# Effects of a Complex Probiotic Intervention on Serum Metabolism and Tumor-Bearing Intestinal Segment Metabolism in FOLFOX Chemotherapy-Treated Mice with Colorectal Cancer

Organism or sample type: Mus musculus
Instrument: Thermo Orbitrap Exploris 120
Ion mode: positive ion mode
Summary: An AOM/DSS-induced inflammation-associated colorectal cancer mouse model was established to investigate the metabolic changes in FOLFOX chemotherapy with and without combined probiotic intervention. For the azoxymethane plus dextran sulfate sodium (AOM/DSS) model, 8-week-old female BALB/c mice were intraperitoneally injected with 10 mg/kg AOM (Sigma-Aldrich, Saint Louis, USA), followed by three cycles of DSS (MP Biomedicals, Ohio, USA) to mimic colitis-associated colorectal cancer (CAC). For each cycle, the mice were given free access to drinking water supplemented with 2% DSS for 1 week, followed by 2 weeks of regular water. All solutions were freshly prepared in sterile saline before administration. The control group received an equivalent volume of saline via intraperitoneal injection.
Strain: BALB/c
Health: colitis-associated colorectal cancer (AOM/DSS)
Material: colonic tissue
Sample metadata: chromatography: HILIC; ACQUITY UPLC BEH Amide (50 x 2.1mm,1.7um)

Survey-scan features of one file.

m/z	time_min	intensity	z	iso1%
829.677	1.80	1.2e6	1	52
981.629	1.80	8.0e5	-	-
1057.753	1.80	7.6e5	-	-
803.663	1.80	6.7e5	-	-
476.313	1.80	6.6e5	-	-
647.512	1.80	5.8e5	-	-
799.668	1.80	4.8e5	-	-
100.511	1.80	3.6e5	-	-
88.050	1.80	3.5e5	-	-
72.081	1.80	2.7e5	-	-
917.635	1.81	3.7e6	1	49
249.126	1.81	2.8e6	-	-
598.386	1.81	2.0e6	1	40
112.050	1.81	2.0e6	-	-
983.642	1.81	1.3e6	1	51
590.419	1.81	9.6e5	-	-
1029.721	1.81	8.9e5	1	49
915.619	1.81	8.1e5	-	-
900.553	1.81	7.9e5	-	-
533.325	1.81	6.9e5	-	-
558.295	1.81	6.5e5	-	-
965.596	1.81	6.1e5	-	-
184.078	1.81	4.5e5	-	-
500.253	1.81	4.0e5	-	-
535.299	1.81	3.8e5	-	-
876.554	1.82	2.8e6	1	60
745.586	1.82	1.7e6	-	-
957.627	1.82	1.5e6	1	68
596.371	1.82	1.5e6	1	29
925.604	1.82	1.4e6	1	39
1013.695	1.82	7.4e5	1	52
748.607	1.82	6.7e5	-	-
749.616	1.82	6.4e5	-	-
1015.708	1.82	5.6e5	-	-
505.311	1.82	5.0e5	-	-
939.580	1.82	4.1e5	-	-
100.179	1.82	3.6e5	-	-
564.402	1.83	3.8e6	1	34
450.297	1.83	3.7e6	1	25
899.588	1.83	1.8e6	-	-
492.309	1.83	1.6e6	-	-
1004.713	1.83	1.2e6	-	-
599.503	1.83	9.0e5	-	-
907.604	1.83	6.2e5	-	-
498.415	1.83	6.1e5	-	-
484.279	1.83	5.1e5	-	-
932.617	1.83	4.8e5	-	-
816.699	1.83	4.3e5	-	-
982.633	1.83	3.3e5	-	-
985.658	1.84	1.9e6	1	64
840.574	1.84	1.8e6	1	54
566.452	1.84	1.8e6	1	50
79.953	1.84	8.1e5	-	-
588.343	1.84	7.6e5	-	-
834.526	1.84	5.6e5	-	-
109.575	1.84	4.5e5	-	-
362.113	1.84	4.3e5	-	-
80.064	1.84	3.0e5	-	-
717.554	1.86	2.9e6	1	52
878.571	1.86	2.4e6	1	39
492.368	1.86	1.9e6	1	34
1061.744	1.86	1.6e6	-	-
590.454	1.86	1.5e6	1	47
880.588	1.86	1.4e6	-	-
560.369	1.86	1.1e6	-	-
973.661	1.86	1.0e6	1	62
578.452	1.86	1.0e6	-	-
130.588	1.86	5.8e5	-	-
490.351	1.86	4.7e5	-	-
1071.733	1.87	3.4e6	1	68
1069.716	1.87	3.0e6	1	66
582.424	1.87	3.0e6	1	33
1067.703	1.87	2.9e6	1	46
534.355	1.87	2.7e6	1	39
788.544	1.87	2.6e6	-	-
947.644	1.87	1.7e6	-	-
116.415	1.87	1.7e6	-	-
854.573	1.87	1.6e6	-	-
1059.731	1.87	1.5e6	-	-
131.094	1.87	1.5e6	-	-
472.399	1.87	1.1e6	-	-
116.527	1.87	9.5e5	-	-
1091.701	1.87	8.6e5	-	-
558.354	1.87	8.3e5	-	-
80.177	1.87	8.0e5	-	-
131.218	1.87	4.8e5	-	-
131.345	1.87	3.9e5	-	-
933.628	1.88	3.5e6	1	55
464.336	1.88	3.2e6	1	25
470.383	1.88	2.5e6	1	37
706.378	1.88	1.7e6	-	-
532.338	1.88	1.6e6	-	-
116.192	1.88	1.2e6	-	-
130.840	1.88	4.4e5	-	-
538.423	1.89	3.6e6	1	45
1031.698	1.89	2.7e6	1	53
1041.684	1.89	2.5e6	1	55
466.353	1.89	2.5e6	1	27
353.232	1.89	1.8e6	-	-
113.301	1.89	1.7e6	-	-
